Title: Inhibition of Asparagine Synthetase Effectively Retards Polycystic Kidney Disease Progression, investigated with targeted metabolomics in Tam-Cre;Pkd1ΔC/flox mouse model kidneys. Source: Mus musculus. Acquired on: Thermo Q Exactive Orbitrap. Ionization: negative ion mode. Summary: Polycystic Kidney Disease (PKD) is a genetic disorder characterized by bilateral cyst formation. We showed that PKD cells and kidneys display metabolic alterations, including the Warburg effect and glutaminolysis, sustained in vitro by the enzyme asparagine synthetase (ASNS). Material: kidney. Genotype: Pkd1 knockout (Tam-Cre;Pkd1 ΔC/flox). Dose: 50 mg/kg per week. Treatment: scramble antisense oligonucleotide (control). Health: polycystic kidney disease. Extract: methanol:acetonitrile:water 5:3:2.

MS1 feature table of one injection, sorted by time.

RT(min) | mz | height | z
3.73 | 864.448 | 1.4e5 | 1
3.73 | 215.056 | 1.3e5 | -
3.73 | 301.129 | 8.0e4 | -
3.73 | 213.077 | 1.2e5 | -
3.73 | 210.044 | 1.1e5 | -
3.73 | 189.040 | 9.8e4 | -
3.73 | 346.993 | 9.8e4 | -
3.73 | 289.129 | 9.8e4 | -
3.73 | 562.397 | 8.0e4 | -
3.73 | 822.439 | 6.9e4 | -
3.73 | 313.115 | 6.9e4 | -
3.73 | 127.076 | 6.1e4 | -
3.73 | 407.266 | 5.6e4 | -
3.73 | 285.098 | 5.5e4 | -
3.74 | 132.868 | 5.1e5 | -
3.74 | 377.290 | 2.9e5 | -
3.74 | 207.106 | 2.5e5 | -
3.74 | 116.933 | 2.3e5 | -
3.74 | 273.098 | 2.3e5 | -
3.74 | 161.046 | 2.1e5 | -
3.74 | 117.055 | 2.0e5 | -
3.74 | 140.986 | 1.9e5 | -
3.74 | 187.061 | 1.7e5 | -
3.74 | 579.358 | 1.6e5 | -
3.74 | 152.986 | 1.5e5 | -
3.74 | 143.071 | 1.3e5 | -
3.74 | 133.051 | 1.3e5 | -
3.74 | 136.863 | 1.3e5 | -
3.74 | 203.092 | 1.2e5 | -
3.74 | 227.092 | 1.1e5 | -
3.74 | 289.093 | 9.9e4 | -
3.74 | 185.082 | 9.8e4 | -
3.74 | 866.464 | 9.7e4 | 1
3.74 | 926.522 | 9.7e4 | 1
3.74 | 536.406 | 9.0e4 | -
3.74 | 161.100 | 8.0e4 | -
3.74 | 159.030 | 7.5e4 | -
3.74 | 299.044 | 7.4e4 | -
3.74 | 143.035 | 7.1e4 | -
3.74 | 597.368 | 7.0e4 | -
3.74 | 450.297 | 6.6e4 | -
3.74 | 145.087 | 6.2e4 | -
3.74 | 99.009 | 6.1e4 | -
3.74 | 287.150 | 5.8e4 | -
3.74 | 89.024 | 5.8e5 | -
3.74 | 231.087 | 5.4e5 | 1
3.74 | 103.004 | 4.8e5 | -
3.74 | 159.066 | 4.4e5 | -
3.74 | 473.385 | 4.3e5 | -
3.74 | 245.103 | 3.0e5 | -
3.74 | 425.185 | 3.0e5 | -
3.74 | 365.164 | 2.9e5 | -
3.74 | 285.083 | 2.7e5 | -
3.74 | 175.061 | 2.6e5 | -
3.74 | 103.040 | 2.6e5 | -
3.74 | 329.288 | 2.3e5 | -
3.74 | 193.028 | 1.8e5 | -
3.74 | 121.030 | 1.8e5 | -
3.74 | 273.134 | 1.6e5 | -
3.74 | 761.534 | 1.6e5 | 1
3.74 | 453.271 | 1.5e5 | -
3.74 | 229.072 | 1.5e5 | -
3.74 | 389.296 | 1.4e5 | -
3.74 | 229.108 | 1.3e5 | -
3.74 | 73.030 | 1.2e5 | -
3.74 | 97.066 | 1.2e5 | -
3.74 | 247.082 | 1.2e5 | -
3.74 | 102.020 | 1.2e5 | -
3.74 | 737.496 | 1.1e5 | -
3.74 | 222.121 | 1.1e5 | -
3.74 | 168.034 | 1.0e5 | -
3.74 | 231.124 | 1.0e5 | -
3.74 | 315.145 | 9.9e4 | -
3.74 | 303.109 | 9.5e4 | -
3.74 | 271.119 | 9.3e4 | -
3.74 | 97.328 | 9.2e4 | -
3.74 | 245.139 | 9.0e4 | -
3.74 | 185.046 | 8.6e4 | -
3.74 | 99.045 | 8.4e4 | -
3.74 | 468.289 | 7.6e4 | -
3.74 | 838.433 | 7.6e4 | 1
3.74 | 199.098 | 7.0e4 | -
3.74 | 301.166 | 7.0e4 | -
3.74 | 317.161 | 6.9e4 | -
3.74 | 169.087 | 6.6e4 | -
3.74 | 313.079 | 6.5e4 | -
3.74 | 425.364 | 5.8e4 | -
3.75 | 128.035 | 6.8e5 | -
3.75 | 116.931 | 6.6e5 | -
3.75 | 117.019 | 5.9e5 | -
3.75 | 747.517 | 5.3e5 | -
3.75 | 299.099 | 4.5e5 | 1
3.75 | 145.051 | 4.3e5 | -
3.75 | 215.092 | 4.2e5 | -
3.75 | 874.490 | 3.8e5 | 1
3.75 | 131.035 | 2.4e5 | -
3.75 | 201.077 | 2.4e5 | -
3.75 | 922.491 | 2.4e5 | 1
3.75 | 203.056 | 2.2e5 | -
3.75 | 389.293 | 2.0e5 | -
3.75 | 189.077 | 2.0e5 | -
3.75 | 72.993 | 1.9e5 | -
3.75 | 259.119 | 1.9e5 | -
3.75 | 116.035 | 1.5e5 | -
3.75 | 116.933 | 1.5e5 | -
3.75 | 255.088 | 1.4e5 | -
3.75 | 171.066 | 1.4e5 | -
3.75 | 259.082 | 1.3e5 | -
3.75 | 261.098 | 1.3e5 | -
3.75 | 217.108 | 1.2e5 | -
3.75 | 770.513 | 1.0e5 | 1
3.75 | 114.020 | 1.0e5 | -
3.75 | 275.114 | 1.0e5 | -
3.75 | 900.506 | 9.8e4 | -
3.75 | 392.317 | 9.5e4 | -
3.75 | 306.040 | 9.3e4 | -
3.75 | 241.108 | 8.8e4 | -
3.75 | 403.289 | 8.6e4 | -
3.75 | 347.135 | 8.2e4 | -
3.75 | 123.984 | 8.2e4 | -
3.75 | 317.124 | 8.0e4 | -
3.75 | 227.041 | 7.4e4 | -
3.75 | 245.067 | 7.3e4 | -
3.75 | 233.103 | 7.3e4 | -
3.75 | 405.304 | 7.2e4 | -
3.75 | 863.565 | 6.6e4 | -
3.75 | 229.145 | 6.6e4 | -
3.75 | 269.249 | 6.4e4 | -
3.75 | 132.030 | 6.3e4 | -
3.75 | 285.134 | 6.2e4 | -
3.75 | 389.330 | 6.1e4 | -
3.75 | 269.103 | 5.7e4 | -
3.75 | 782.498 | 5.8e5 | 1
3.75 | 834.529 | 5.8e5 | 1
3.75 | 788.545 | 4.6e5 | 1
3.75 | 786.529 | 3.6e5 | 1
3.75 | 75.009 | 3.2e5 | -
3.75 | 129.056 | 3.0e5 | -
3.75 | 772.529 | 2.9e5 | -
3.75 | 838.561 | 2.8e5 | 1
3.75 | 902.522 | 2.7e5 | 1
3.75 | 138.971 | 2.4e5 | -
3.75 | 786.508 | 2.2e5 | 1
3.75 | 808.514 | 1.7e5 | -
3.75 | 806.498 | 1.6e5 | 1
3.75 | 885.550 | 1.3e5 | 1
3.75 | 243.087 | 1.3e5 | -
3.75 | 714.508 | 1.3e5 | -
3.75 | 702.597 | 1.3e5 | -
3.75 | 84.948 | 1.2e5 | -
3.75 | 136.863 | 1.2e5 | -
3.75 | 419.320 | 1.2e5 | -
3.75 | 760.513 | 1.2e5 | -
3.75 | 760.492 | 1.0e5 | -
3.75 | 90.059 | 1.0e5 | -
3.75 | 306.197 | 1.0e5 | -
3.75 | 845.567 | 9.6e4 | -
3.75 | 219.087 | 8.9e4 | -
3.75 | 528.273 | 8.4e4 | -
3.75 | 201.040 | 8.2e4 | -
3.75 | 82.057 | 7.9e4 | -
3.75 | 79.957 | 7.8e4 | -
3.75 | 879.595 | 7.7e4 | -
3.75 | 125.900 | 7.5e4 | -
3.75 | 331.140 | 7.4e4 | -
3.75 | 87.020 | 7.2e4 | -
3.75 | 131.071 | 6.5e4 | -
3.75 | 165.041 | 6.5e4 | -
3.75 | 259.155 | 5.8e4 | -
3.75 | 329.161 | 5.6e4 | -
3.76 | 746.513 | 6.5e5 | -
3.76 | 828.576 | 5.2e5 | 1
3.76 | 748.529 | 5.0e5 | 1
3.76 | 854.592 | 3.6e5 | 1
3.76 | 792.532 | 3.1e5 | 1
3.76 | 535.403 | 2.3e5 | -
3.76 | 774.544 | 2.3e5 | 1
3.76 | 840.576 | 2.2e5 | 1
3.76 | 820.564 | 2.0e5 | 1
3.76 | 892.607 | 1.9e5 | 1
3.76 | 617.482 | 1.9e5 | -
3.76 | 474.388 | 1.6e5 | -
3.76 | 383.317 | 1.5e5 | -
3.76 | 736.493 | 1.4e5 | -
3.76 | 618.485 | 1.3e5 | -
3.76 | 524.278 | 1.3e5 | -
3.76 | 134.047 | 1.2e5 | -
3.76 | 824.545 | 1.1e5 | 1
3.76 | 85.171 | 1.1e5 | -
3.76 | 889.580 | 9.8e4 | -
3.76 | 792.576 | 9.8e4 | -
3.76 | 243.124 | 9.6e4 | -
3.76 | 901.509 | 9.0e4 | -
3.76 | 888.575 | 9.0e4 | -
3.76 | 134.897 | 8.8e4 | -
3.76 | 90.843 | 8.5e4 | -
3.76 | 818.547 | 7.8e4 | -
3.76 | 819.551 | 7.8e4 | -
3.76 | 742.538 | 7.4e4 | -
3.76 | 257.139 | 7.0e4 | -
3.76 | 878.592 | 6.8e4 | -
3.76 | 85.030 | 6.8e4 | -
3.76 | 580.360 | 6.0e4 | -
3.76 | 202.072 | 5.9e4 | -
3.76 | 373.187 | 5.8e4 | -
3.76 | 449.295 | 2.4e5 | -
3.76 | 403.325 | 2.1e5 | -
3.76 | 840.532 | 2.0e5 | 1
3.76 | 759.566 | 2.0e5 | 1
3.76 | 90.731 | 1.9e5 | -
3.76 | 814.561 | 1.6e5 | 1
3.76 | 890.592 | 1.5e5 | 1
3.76 | 848.582 | 1.4e5 | 1
3.76 | 687.579 | 1.3e5 | 1
3.76 | 826.560 | 1.3e5 | -
3.76 | 240.077 | 1.2e5 | -
3.76 | 96.065 | 1.2e5 | -
3.76 | 93.846 | 1.0e5 | -
3.76 | 341.197 | 8.3e4 | -
3.76 | 547.422 | 6.8e4 | -
3.76 | 872.582 | 5.9e4 | -
3.77 | 173.082 | 2.1e5 | -
3.77 | 411.170 | 1.7e5 | -
3.77 | 654.341 | 1.7e5 | -
3.77 | 436.343 | 4.6e5 | 1
3.77 | 422.328 | 2.3e5 | 1
3.77 | 187.098 | 1.9e5 | -
3.77 | 500.278 | 9.1e4 | -
3.77 | 736.476 | 5.4e4 | -
3.78 | 153.869 | 1.8e5 | -
3.78 | 155.866 | 1.2e5 | -
3.78 | 554.346 | 1.2e5 | 1
3.78 | 582.378 | 9.0e4 | -
3.78 | 347.003 | 8.9e4 | -
3.78 | 227.202 | 7.1e4 | -
3.78 | 568.362 | 2.0e5 | 1
3.78 | 123.902 | 1.9e5 | -
3.78 | 144.923 | 9.5e4 | -
3.78 | 127.001 | 6.9e5 | -
3.78 | 89.024 | 6.2e5 | -
3.78 | 160.936 | 4.2e5 | -
3.78 | 588.331 | 2.9e5 | 1
3.78 | 234.976 | 2.7e5 | -
3.78 | 236.971 | 1.2e5 | -
3.78 | 217.003 | 1.1e5 | -
3.78 | 235.974 | 1.1e5 | -
3.78 | 201.113 | 8.6e4 | -
3.78 | 316.116 | 7.3e4 | -
3.79 | 119.035 | 1.6e5 | -
3.79 | 156.991 | 1.4e5 | -
3.79 | 470.349 | 6.8e4 | 1
3.79 | 215.129 | 5.8e4 | -
3.79 | 612.331 | 3.4e5 | 1
3.79 | 171.103 | 3.1e5 | -
3.79 | 162.931 | 1.8e5 | -
3.79 | 243.160 | 6.6e4 | -
3.79 | 343.995 | 6.6e4 | -
3.79 | 173.118 | 6.4e4 | -
3.80 | 118.924 | 3.0e5 | -
3.80 | 281.249 | 2.7e5 | 1
3.80 | 360.839 | 2.5e5 | -
3.80 | 242.176 | 2.0e5 | -
3.80 | 484.364 | 1.6e5 | 1
3.80 | 180.941 | 1.3e5 | -
3.80 | 185.118 | 1.2e5 | -
3.80 | 318.885 | 9.6e4 | -
3.80 | 127.040 | 8.8e4 | -
3.80 | 438.816 | 7.5e4 | -
3.80 | 239.912 | 6.4e4 | -
3.80 | 96.960 | 5.2e5 | -
3.80 | 78.919 | 4.4e5 | -
3.80 | 416.814 | 2.7e5 | -
3.80 | 418.810 | 2.5e5 | -
3.80 | 280.866 | 2.5e5 | -
3.80 | 240.908 | 1.8e5 | -
3.80 | 436.821 | 1.2e5 | -
3.80 | 156.997 | 1.0e5 | -
3.80 | 429.213 | 8.0e4 | -
3.80 | 292.899 | 7.0e4 | -
3.80 | 301.907 | 6.9e4 | -
3.80 | 290.903 | 6.7e4 | -
3.80 | 258.918 | 6.6e4 | -
3.80 | 526.315 | 5.7e4 | -
3.80 | 295.130 | 5.7e4 | -
3.81 | 277.874 | 4.4e5 | 1
3.81 | 356.848 | 4.4e5 | 1
3.81 | 88.988 | 2.2e5 | -
3.81 | 238.912 | 1.9e5 | -
3.81 | 213.150 | 1.7e5 | -
3.81 | 176.949 | 1.4e5 | -
3.81 | 96.976 | 1.2e5 | -
3.81 | 178.945 | 1.1e5 | -
3.81 | 199.170 | 1.0e5 | -
3.81 | 236.916 | 8.6e4 | -
3.81 | 133.014 | 8.5e4 | -
3.81 | 311.169 | 6.1e4 | -
3.81 | 285.207 | 5.9e4 | -
3.81 | 346.056 | 5.8e4 | -
3.81 | 98.972 | 5.3e5 | -
3.81 | 354.852 | 3.7e5 | 1
3.81 | 199.897 | 2.8e5 | -
3.81 | 274.879 | 1.7e5 | -
3.81 | 191.020 | 1.4e5 | -
3.81 | 592.326 | 1.3e5 | -
3.81 | 630.341 | 1.1e5 | 1
3.81 | 352.856 | 8.1e4 | 1
3.81 | 328.232 | 7.7e4 | -
3.81 | 676.420 | 6.0e4 | -
3.81 | 227.165 | 5.9e4 | -
3.81 | 204.904 | 5.8e4 | -
3.82 | 197.901 | 1.2e5 | -
3.82 | 143.108 | 7.8e4 | -
3.82 | 575.104 | 7.0e4 | -
3.82 | 158.993 | 6.4e4 | -
3.82 | 157.123 | 4.0e5 | 1
3.82 | 162.893 | 3.1e5 | -
3.82 | 279.233 | 2.3e5 | 1
3.82 | 160.893 | 1.9e5 | -
3.82 | 172.958 | 1.7e5 | -
3.82 | 482.349 | 1.6e5 | -
3.82 | 238.870 | 1.4e5 | -
3.82 | 164.896 | 1.2e5 | -
3.82 | 161.894 | 1.1e5 | -
3.82 | 158.893 | 1.1e5 | -
3.83 | 159.894 | 1.9e5 | -
3.83 | 316.890 | 1.8e5 | -
3.83 | 156.895 | 1.7e5 | -
3.83 | 237.871 | 1.3e5 | -
3.83 | 236.870 | 9.1e4 | -
3.83 | 242.873 | 8.4e4 | -
3.83 | 866.555 | 7.1e4 | -
3.83 | 681.356 | 6.4e4 | -
3.83 | 468.333 | 6.0e4 | -
3.83 | 818.555 | 1.1e5 | 1
3.83 | 239.871 | 7.5e4 | -
3.83 | 255.197 | 7.0e4 | -
3.83 | 171.139 | 3.0e5 | 1
3.83 | 271.228 | 6.4e4 | -
3.83 | 342.247 | 5.6e4 | -
3.84 | 608.357 | 4.8e5 | 1
3.84 | 564.331 | 3.6e5 | 1
3.84 | 588.331 | 2.3e5 | 1
3.84 | 132.900 | 2.2e5 | -
3.84 | 580.326 | 2.2e5 | 1
3.84 | 234.872 | 1.2e5 | -
3.84 | 552.331 | 1.2e5 | 1
3.84 | 632.357 | 7.8e4 | -
3.84 | 269.212 | 7.3e4 | -
3.84 | 636.261 | 6.2e4 | 1
3.84 | 634.373 | 5.6e5 | 1
3.84 | 378.241 | 1.7e5 | -
3.84 | 604.326 | 1.5e5 | 1
3.85 | 580.362 | 5.5e5 | 1
3.85 | 240.871 | 2.0e5 | -
3.85 | 339.003 | 1.4e5 | 1
3.85 | 185.155 | 7.3e4 | -
3.86 | 176.895 | 9.7e4 | -
3.86 | 196.904 | 6.0e4 | -
3.87 | 78.919 | 4.6e5 | -
3.87 | 648.388 | 2.1e5 | 1
3.88 | 96.970 | 2.4e5 | -
3.88 | 118.927 | 2.2e5 | -
3.88 | 315.894 | 5.5e4 | -
3.88 | 272.883 | 5.7e5 | -
3.88 | 94.981 | 5.4e5 | -
3.88 | 192.911 | 2.8e5 | -
3.90 | 620.393 | 1.9e5 | 1
3.90 | 273.883 | 1.2e5 | -
3.90 | 217.854 | 6.4e5 | 1
3.90 | 594.341 | 1.7e5 | 1
3.91 | 674.404 | 1.7e5 | 1
3.91 | 272.820 | 6.6e4 | -
3.92 | 292.837 | 3.9e5 | -
3.92 | 196.895 | 8.1e4 | -
3.92 | 106.041 | 1.3e5 | -
3.93 | 114.934 | 3.6e5 | -
3.93 | 214.859 | 3.1e5 | -
3.93 | 83.025 | 2.2e5 | -
3.93 | 296.835 | 6.0e4 | -
3.93 | 78.919 | 4.4e5 | -
3.93 | 118.927 | 2.0e5 | -
3.94 | 218.852 | 1.7e5 | 1
3.94 | 342.798 | 1.2e5 | -
3.94 | 373.808 | 5.7e4 | -
3.95 | 337.797 | 2.1e5 | -
3.95 | 83.025 | 2.6e5 | -
3.95 | 234.820 | 9.2e4 | -
3.95 | 293.837 | 6.2e4 | -
3.96 | 161.100 | 1.3e5 | -
3.96 | 341.796 | 5.8e4 | -
3.96 | 114.934 | 3.3e5 | -
3.96 | 339.796 | 1.4e5 | -
3.96 | 338.761 | 7.4e4 | -
3.96 | 256.846 | 3.6e5 | -
3.96 | 372.808 | 1.9e5 | -
3.97 | 314.785 | 1.1e5 | -
3.97 | 94.981 | 5.6e5 | -
3.97 | 118.927 | 1.8e5 | -
3.97 | 336.796 | 1.3e5 | -
3.97 | 257.846 | 8.8e4 | -
